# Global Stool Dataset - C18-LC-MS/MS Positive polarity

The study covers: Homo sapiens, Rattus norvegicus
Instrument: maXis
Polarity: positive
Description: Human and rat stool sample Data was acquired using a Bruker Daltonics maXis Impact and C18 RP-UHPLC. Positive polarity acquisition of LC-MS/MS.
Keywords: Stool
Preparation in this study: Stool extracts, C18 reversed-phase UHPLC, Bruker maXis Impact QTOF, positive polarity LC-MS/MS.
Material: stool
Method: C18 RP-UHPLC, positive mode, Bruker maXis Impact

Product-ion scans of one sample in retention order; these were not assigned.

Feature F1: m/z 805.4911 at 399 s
Main peaks, >20%: [148.112	180.103	209.129	305.186	388.225	513.310	514.313]
Other peaks, <20%: [181.104	306.191	501.312]

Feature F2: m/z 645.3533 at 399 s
Main peaks, >20%: [168.102	180.102	303.171]
Other peaks, <20%: [181.106	203.094	293.113	304.179	305.188	344.180	417.204]

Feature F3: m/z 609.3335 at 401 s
Main peaks, >20%: [168.103	180.102	275.177	293.188	301.156	315.048	317.152	343.167	484.246	486.262]

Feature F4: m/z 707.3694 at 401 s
Main peaks, >20%: [180.102	402.179	420.190	439.185	564.278	582.284	707.371]
Other peaks, <20%: [421.185	457.198	458.196]

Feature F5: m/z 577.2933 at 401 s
Main peaks, >20%: [147.041	159.129	166.085	168.102	180.103	192.105	210.115	470.263	561.338	575.379]

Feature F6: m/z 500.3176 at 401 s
Main peaks, >20%: [107.088	126.087	142.027	161.100	161.137	168.104	180.103	195.140	202.088	220.141]

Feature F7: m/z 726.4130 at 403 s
Main peaks, >20%: [180.103	309.146	310.149]
Other peaks, <20%: [162.091	181.106	305.187	422.231	434.229]

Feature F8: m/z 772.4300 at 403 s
Main peaks, >20%: [180.102	647.351	772.431]
Other peaks, <20%: [168.101	293.187	357.180	482.264	595.346	648.351	649.347]

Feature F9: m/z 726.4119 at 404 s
Main peaks, >20%: [180.102	309.146	310.150]
Other peaks, <20%: [181.107	297.145	305.185	311.149	422.232	434.231	724.428]

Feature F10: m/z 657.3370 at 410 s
Main peaks, >20%: [168.105	180.103	181.106	365.154]
Other peaks, <20%: [222.112	286.136	305.192	335.195	347.146	655.408]

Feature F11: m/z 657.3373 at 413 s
Main peaks, >20%: [180.103]
Other peaks, <20%: [126.093	150.093	166.096	181.106	186.059	335.198	347.133	365.152	365.209]

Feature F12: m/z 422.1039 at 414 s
Main peaks, >20%: [166.087	258.033	286.029	288.026	295.146]
Other peaks, <20%: [130.066	180.102	287.031	296.149	318.055]

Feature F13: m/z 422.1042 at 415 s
Main peaks, >20%: [130.066	166.087	258.033	286.029	288.026	295.147]
Other peaks, <20%: [180.103	287.031	296.149	318.056]

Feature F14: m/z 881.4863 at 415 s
Main peaks, >20%: [180.104	464.220	465.229	589.308	590.304	755.383]
Other peaks, <20%: [293.186	301.160	754.393	881.488]

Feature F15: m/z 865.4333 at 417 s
Main peaks, >20%: [470.268	595.355	596.358]
Other peaks, <20%: [180.101	345.178	412.139	448.166	449.173	573.250	597.358]

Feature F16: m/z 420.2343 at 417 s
Main peaks, >20%: [166.087	295.146	296.149]
Other peaks, <20%: [130.066	167.092	180.104	286.028]

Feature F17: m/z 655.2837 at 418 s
Main peaks, >20%: [655.283]
Other peaks, <20%: [168.105	180.102	293.181	305.196	345.132	348.169	537.253	596.273	652.418]

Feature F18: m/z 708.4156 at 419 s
Main peaks, >20%: [129.101	146.062	168.102	180.103	222.189	290.108	466.203	705.414	706.425	708.414]

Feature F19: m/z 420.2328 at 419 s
Main peaks, >20%: [130.066	166.087	168.102	180.102	286.027	295.146	296.147]
Other peaks, <20%: [107.084	133.105	161.135]

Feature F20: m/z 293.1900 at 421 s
Main peaks, >20%: [108.082	150.093	168.103	169.107]
Other peaks, <20%: [109.084	119.083	137.059	221.120	233.173	239.141]

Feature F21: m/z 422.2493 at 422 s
Main peaks, >20%: [130.067	168.104	180.104]
Other peaks, <20%: [108.082	131.070	169.107	293.190]

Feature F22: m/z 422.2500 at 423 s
Main peaks, >20%: [130.067	168.104	180.104]
Other peaks, <20%: [108.082	131.070	150.092	169.107	293.189]

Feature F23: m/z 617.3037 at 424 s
Main peaks, >20%: [148.078	166.088]
Other peaks, <20%: [149.082	180.103	241.134	273.163	274.165	283.147	291.176	301.158]

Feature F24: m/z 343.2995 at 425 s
Main peaks, >20%: [240.235]
Other peaks, <20%: [119.085	121.102	149.068	169.103	183.175	221.094	224.242	241.238	270.190]

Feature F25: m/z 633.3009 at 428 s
Main peaks, >20%: [180.104	285.163	299.142	311.145	446.215	447.216	464.224	465.228]
Other peaks, <20%: [286.165	420.234]

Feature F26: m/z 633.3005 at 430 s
Main peaks, >20%: [168.104	180.103	285.161	287.180	299.133	311.137	313.156	446.212	447.209	464.222]

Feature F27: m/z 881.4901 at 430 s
Main peaks, >20%: [464.224	465.227	589.310	590.311	881.490]
Other peaks, <20%: [180.103	370.207	466.235	591.310	756.395]

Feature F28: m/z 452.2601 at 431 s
Main peaks, >20%: [160.078]
Other peaks, <20%: [130.067	132.082	161.081	168.103	180.103]

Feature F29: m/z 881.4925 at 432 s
Main peaks, >20%: [180.105	464.222	465.228	589.310	590.317	881.491]
Other peaks, <20%: [160.077	303.172	466.231	591.322]

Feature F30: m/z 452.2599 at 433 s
Main peaks, >20%: [160.078]
Other peaks, <20%: [130.067	132.082	161.080	168.103	180.104]
